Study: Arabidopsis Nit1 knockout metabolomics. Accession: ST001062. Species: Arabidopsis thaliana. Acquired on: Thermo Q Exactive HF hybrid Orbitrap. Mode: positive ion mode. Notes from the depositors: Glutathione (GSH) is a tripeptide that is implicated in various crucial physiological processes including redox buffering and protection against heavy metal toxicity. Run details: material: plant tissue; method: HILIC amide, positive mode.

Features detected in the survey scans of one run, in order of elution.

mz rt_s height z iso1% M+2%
425.158 133 1.1e6 1 17 -
480.159 133 1.1e6 - - -
156.102 133 9.6e5 - - -
323.124 133 9.6e5 1 18 -
401.138 133 7.7e5 - - -
124.087 133 7.6e5 - - -
74.523 133 7.0e5 - - -
131.157 133 6.4e5 - - -
479.151 133 6.3e5 - - -
372.209 134 2.0e6 1 20 -
121.966 134 1.5e6 - - -
123.965 134 7.0e5 - - -
88.076 134 3.6e6 - - -
103.956 134 1.9e6 - - -
105.954 134 1.1e6 - - -
214.078 134 7.0e5 - - -
298.090 134 9.0e5 - - -
243.086 134 6.7e5 - - -
310.132 135 1.9e6 1 15 -
404.156 135 1.8e6 1 23 -
148.079 135 7.4e5 - - -
280.140 135 7.0e5 - - -
253.064 135 5.8e5 - - -
133.101 135 3.3e6 1 9 -
269.102 135 1.1e6 - - -
282.155 135 7.4e5 - - -
286.129 135 6.5e5 - - -
131.053 136 3.4e6 - - -
561.161 136 3.8e6 1 28 -
359.171 136 3.7e6 1 16 -
400.107 136 2.5e6 1 19 -
252.073 136 2.2e6 1 7 12
366.119 136 1.4e6 1 14 -
155.061 136 1.4e6 - - -
227.128 136 8.1e5 - - -
197.117 136 6.5e5 - - -
379.114 136 6.1e5 1 22 -
274.141 136 5.7e5 - - -
131.053 138 3.7e6 - - -
167.155 138 1.5e6 - - -
319.150 138 8.1e5 - - -
189.076 139 5.6e5 - - -
214.102 139 5.7e5 - - -
258.280 139 2.8e6 1 18 -
350.218 140 4.0e6 1 16 -
103.058 140 3.3e6 1 5 -
130.050 140 2.8e6 - - -
349.104 140 2.0e6 1 16 -
327.094 140 1.4e6 1 10 -
171.138 140 7.4e5 - - -
365.050 140 5.9e5 - - -
122.097 140 1.1e6 1 12 -
242.087 141 1.6e6 - - -
288.145 141 5.2e6 1 12 -
130.065 141 4.8e6 - - -
381.112 141 3.2e6 1 17 -
173.071 141 2.9e6 - - -
336.108 141 2.7e6 1 14 -
418.208 141 2.6e6 1 18 -
146.060 141 2.0e6 1 8 -
239.128 141 1.5e6 1 12 -
355.103 141 1.5e6 1 15 -
91.054 141 1.3e6 - - -
373.083 141 1.2e6 - - -
291.084 141 1.2e6 - - -
274.274 141 1.1e6 - - -
419.068 141 1.1e6 1 17 -
188.092 141 1.0e6 - - -
170.081 141 1.0e6 - - -
207.077 141 8.4e5 - - -
387.130 141 8.0e5 - - -
139.076 141 7.8e5 - - -
189.040 141 5.9e5 - - -
776.277 141 5.8e5 1 41 -
120.066 141 5.7e5 - - -
408.052 141 5.6e5 - - -
127.050 141 5.4e5 - - -
396.159 142 9.1e5 - - -
191.044 142 6.3e5 - - -
118.065 142 2.1e6 - - -
158.100 143 6.6e5 - - -
153.102 143 1.3e6 - - -
186.222 144 1.6e6 - - -
207.179 144 1.1e6 - - -
130.065 144 4.9e6 1 10 -
384.112 144 3.0e6 1 19 -
160.076 144 2.4e6 1 10 -
389.057 144 2.4e6 - - -
354.101 144 2.3e6 - - -
370.096 144 2.2e6 1 27 -
223.133 144 2.2e6 1 14 -
192.048 144 1.7e6 - - -
274.141 144 1.3e6 1 12 6
184.061 144 1.1e6 - - -
162.037 144 1.0e6 - - -
92.037 144 9.7e5 - - -
205.123 144 8.7e5 1 19 -
149.030 144 8.4e5 - - -
350.124 144 8.0e5 1 20 -
385.186 144 7.6e5 1 23 -
320.113 144 7.2e5 - - -
358.192 145 9.5e5 1 22 -
392.057 145 8.2e5 - - -
310.165 145 6.9e5 - - -
197.092 145 6.6e5 - - -
118.065 145 2.3e6 - - -
362.145 146 5.1e6 1 14 3
183.065 146 3.1e6 1 10 -
316.140 146 1.2e6 - - -
257.102 146 9.1e5 - - -
354.134 146 6.5e5 1 24 -
147.044 146 5.4e5 - - -
132.102 147 8.0e5 - - -
239.092 147 4.0e6 1 15 -
118.065 147 2.3e6 - - -
146.981 148 3.5e6 - - -
85.029 148 7.9e5 - - -
254.160 148 3.6e6 1 11 -
163.060 148 7.2e5 - - -
149.137 149 1.7e6 - - -
145.050 149 1.6e6 - - -
97.029 149 1.5e6 - - -
271.166 149 1.3e6 - - -
137.096 149 1.3e6 - - -
237.133 149 1.1e6 1 11 -
127.039 149 9.0e5 - - -
151.140 149 8.2e5 - - -
155.070 149 7.1e5 - - -
388.233 149 6.2e5 - - -
191.143 149 3.4e6 1 13 -
133.101 149 1.8e6 1 13 -
266.160 149 1.2e6 - - -
142.123 149 9.2e5 - - -
117.037 149 7.5e5 - - -
330.105 149 7.3e5 - - -
176.071 149 6.5e5 - - -
535.182 149 6.4e5 - - -
274.274 149 5.4e5 - - -
202.217 150 3.7e6 1 15 -
164.074 150 3.4e6 - - -
431.393 150 2.6e6 1 26 -
209.154 150 2.0e6 - - -
101.060 150 1.0e6 - - -
364.197 150 9.5e5 - - -
136.062 150 6.7e5 - - -
223.054 150 6.5e5 - - -
230.248 151 6.7e5 - - -
214.102 151 5.4e5 - - -
388.201 152 1.4e6 1 17 -
369.191 152 9.3e5 1 19 -
285.134 152 6.3e5 - - -
106.050 153 5.5e5 - - -
302.124 153 3.1e6 1 14 -
281.160 153 2.6e6 - - -
119.107 153 2.2e6 - - -
373.143 153 1.6e6 1 22 -
180.087 153 1.0e6 - - -
119.126 153 9.2e5 - - -
285.097 153 8.8e5 - - -
147.048 153 4.6e6 - - -
403.362 153 3.2e6 1 21 -
387.202 153 1.5e6 - - -
189.128 153 1.1e6 1 16 -
149.096 153 6.7e5 - - -
128.143 154 3.3e6 1 10 -
278.233 154 7.4e5 - - -
165.128 154 1.6e6 - - -
167.107 154 5.7e5 - - -
192.066 155 2.0e6 1 9 -
118.065 155 2.0e6 - - -
107.086 155 1.0e6 - - -
183.138 155 9.8e5 - - -
147.117 155 7.7e5 - - -
123.081 155 6.3e5 - - -
372.201 155 5.8e5 - - -
234.134 155 5.7e5 - - -
321.108 155 6.7e5 - - -
237.112 156 3.3e6 1 12 -
100.878 156 1.1e6 - - -
103.400 156 1.1e6 - - -
310.132 156 6.1e5 - - -
383.145 156 6.0e5 - - -
146.118 156 3.7e6 - - -
417.133 156 3.0e6 1 17 -
189.058 156 7.7e5 - - -
101.844 156 6.4e5 - - -
102.412 157 5.9e5 - - -
214.102 157 5.7e5 - - -
77.039 157 5.5e5 - - -
375.330 158 2.6e6 - - -
371.207 158 1.9e6 - - -
125.108 158 6.7e5 - - -
128.107 158 6.6e5 - - -
359.171 158 1.7e6 1 17 -
116.071 158 1.6e6 - - -
336.108 158 1.5e6 1 21 -
197.118 158 1.3e6 - - -
146.060 158 1.2e6 - - -
387.122 158 1.2e6 - - -
210.115 158 1.2e6 - - -
252.109 158 1.1e6 - - -
399.152 158 7.7e5 - - -
318.098 158 7.6e5 - - -
221.118 158 7.6e5 - - -
352.086 158 5.7e5 - - -
197.067 158 5.5e5 - - -
214.101 159 6.8e5 - - -
77.039 159 5.4e5 - - -
288.145 159 3.2e6 1 13 -
350.218 159 2.3e6 1 18 -
342.213 159 8.0e5 - - -
385.186 159 7.2e5 - - -
319.150 159 6.0e5 - - -
170.081 161 1.5e6 - - -
237.134 161 8.5e5 - - -
163.060 161 5.5e5 - - -
207.077 162 3.1e6 1 9 -
161.063 162 1.8e6 - - -
83.061 162 1.3e6 - - -
205.123 162 8.6e5 1 15 -
128.053 162 2.1e6 - - -
132.102 162 1.7e6 - - -
103.058 162 1.3e6 - - -
181.086 162 6.8e5 - - -
130.065 164 2.2e6 - - -
146.154 164 5.9e5 - - -
207.138 164 4.1e6 1 14 -
352.151 164 3.2e6 1 16 -
223.133 164 1.7e6 - - -
192.051 164 1.4e6 - - -
322.077 164 1.1e6 1 13 -
245.096 164 8.8e5 1 11 -
231.044 164 8.6e5 - - -
139.915 164 8.4e5 - - -
156.102 164 7.8e5 - - -
278.124 164 7.6e5 - - -
239.128 164 7.0e5 - - -
227.091 164 6.6e5 - - -
173.071 164 6.2e5 - - -
114.055 164 5.8e5 - - -
132.066 164 5.7e5 - - -
341.171 164 1.2e6 1 23 -
266.160 164 7.7e5 - - -
137.060 164 7.6e5 - - -
84.045 165 8.8e5 - - -
80.134 166 2.4e6 - - -
387.202 167 1.6e6 - - -
214.102 168 5.7e5 - - -
111.092 168 1.9e6 - - -
156.139 168 1.9e6 1 11 -
113.107 168 1.4e6 - - -
362.145 169 2.1e6 1 15 -
145.080 169 1.7e6 - - -
508.154 169 4.2e6 1 27 3
118.123 170 2.3e6 1 6 -
183.066 170 1.7e6 1 10 -
245.066 170 7.0e5 - - -
111.092 170 2.8e6 1 6 -
280.103 170 1.7e6 - - -
114.128 170 1.6e6 - - -
354.068 170 1.0e6 - - -
160.076 170 9.8e5 - - -
354.101 170 7.0e5 1 22 -
296.171 170 7.0e5 - - -
147.092 170 6.6e5 - - -
221.118 170 6.3e5 - - -
419.211 170 6.0e5 - - -
214.080 171 6.3e5 - - -
298.186 172 3.7e6 1 13 -
401.138 172 3.4e6 1 17 -
398.139 172 2.9e6 1 21 -
418.208 172 2.4e6 - - -
281.160 172 1.7e6 - - -
119.107 172 1.5e6 - - -
219.059 172 9.4e5 1 13 -
384.112 172 7.1e5 1 28 -
260.063 172 1.6e6 1 8 -
214.101 172 5.6e5 - - -
74.097 173 1.6e6 - - -
478.144 173 4.4e6 1 27 4
189.048 173 4.2e6 1 9 4
88.076 173 3.3e6 - - -
351.101 173 2.0e6 1 17 -
388.203 173 6.3e5 - - -
142.098 174 1.4e6 - - -
214.078 175 6.9e5 - - -
77.039 175 5.5e5 - - -
214.102 176 5.9e5 - - -
200.092 176 5.5e5 - - -
225.066 176 3.2e6 - - -
376.197 176 2.8e6 1 17 -
219.113 176 2.3e6 - - -
207.056 176 1.6e6 - - -
225.097 176 1.3e6 - - -
190.108 176 1.0e6 - - -
225.052 176 9.4e5 - - -
202.086 176 6.0e5 - - -
796.236 177 7.3e5 - - -
118.065 178 2.0e6 - - -
124.087 178 1.7e6 - - -
453.155 178 1.2e6 1 11 -
144.982 179 4.1e6 - - -
432.187 179 3.8e6 1 27 -
364.088 179 3.4e6 1 16 -
91.054 179 2.5e6 - - -
192.042 179 1.4e6 - - -
347.061 179 1.3e6 1 14 -
180.087 179 1.2e6 - - -
97.029 179 9.1e5 - - -
790.278 179 8.7e5 - - -
242.103 179 8.1e5 - - -
193.050 179 6.1e5 - - -
149.024 179 6.0e5 - - -
85.029 179 5.9e5 - - -
811.206 179 5.6e5 1 28 -
181.086 179 5.5e5 - - -
194.118 179 5.5e5 - - -
210.053 179 5.4e5 - - -
147.044 179 4.9e6 1 9 -
119.049 179 2.6e6 1 12 -
175.076 179 1.4e6 - - -
92.037 179 9.9e5 - - -
366.213 179 9.4e5 1 14 -
137.060 179 8.9e5 - - -
224.068 179 8.3e5 - - -
179.071 179 8.3e5 - - -
229.260 179 6.8e5 - - -
221.006 179 6.5e5 - - -
338.181 179 6.2e5 - - -
101.039 179 6.0e5 - - -
310.150 179 5.8e5 - - -
343.089 180 3.2e6 1 13 -
400.107 180 2.7e6 1 24 -
598.250 180 2.6e6 1 25 -
795.232 180 1.8e6 - - -
568.240 180 1.8e6 1 37 -
380.104 180 1.8e6 1 28 -
274.092 180 1.5e6 - - -
341.139 180 1.1e6 - - -
289.056 180 1.0e6 - - -
417.133 180 1.0e6 - - -
101.037 180 8.2e5 - - -
266.103 180 6.1e5 - - -
265.108 180 5.8e5 - - -
235.097 181 8.6e5 - - -
205.086 181 6.1e5 - - -
209.154 181 5.9e5 - - -
141.041 181 1.1e6 - - -
60.081 181 1.0e6 - - -
232.120 182 1.2e6 - - -
77.039 182 5.7e5 - - -
60.081 183 4.8e6 1 5 -
214.077 183 8.5e5 - - -
296.171 184 7.5e5 - - -
370.096 184 3.3e6 1 18 -
129.102 184 2.3e6 1 6 -
124.087 184 2.2e6 1 8 -
204.113 184 1.7e6 - - -
195.065 184 1.4e6 1 11 -
192.070 184 7.7e5 - - -
225.149 184 4.3e6 1 15 -
95.086 184 4.0e6 1 8 -
135.117 184 3.0e6 1 11 -
343.133 184 2.7e6 1 23 -
149.096 184 2.5e6 - - -
118.123 184 2.2e6 - - -
163.112 184 2.2e6 1 13 5
189.128 184 2.1e6 1 13 -
130.065 184 2.0e6 1 9 9
161.133 184 1.9e6 1 18 -
123.081 184 1.6e6 - - -
350.094 184 1.3e6 - - -
119.086 184 1.1e6 - - -
179.143 184 1.0e6 - - -
176.038 184 1.0e6 - - -
131.053 184 1.0e6 - - -
92.037 184 9.6e5 - - -
145.052 184 7.5e5 - - -
563.224 184 6.2e5 - - -
336.108 184 6.0e5 - - -
197.117 184 5.4e5 - - -
425.158 185 8.6e5 1 21 -
432.260 185 8.3e5 1 20 -
163.087 185 7.9e5 - - -
445.255 185 6.4e5 - - -
563.297 185 5.5e5 - - -
105.416 186 1.6e6 - - -
104.399 186 8.1e5 - - -
112.157 186 1.3e6 - - -
102.822 186 1.0e6 - - -
108.132 187 4.7e6 - - -
270.203 187 3.8e6 - - -
416.433 187 2.9e6 - - -
105.417 187 2.1e6 - - -
102.821 187 2.0e6 - - -
416.423 187 1.3e6 - - -
416.443 187 1.3e6 - - -
147.047 187 3.4e6 - - -
103.815 187 9.7e5 - - -
103.816 187 6.4e5 - - -
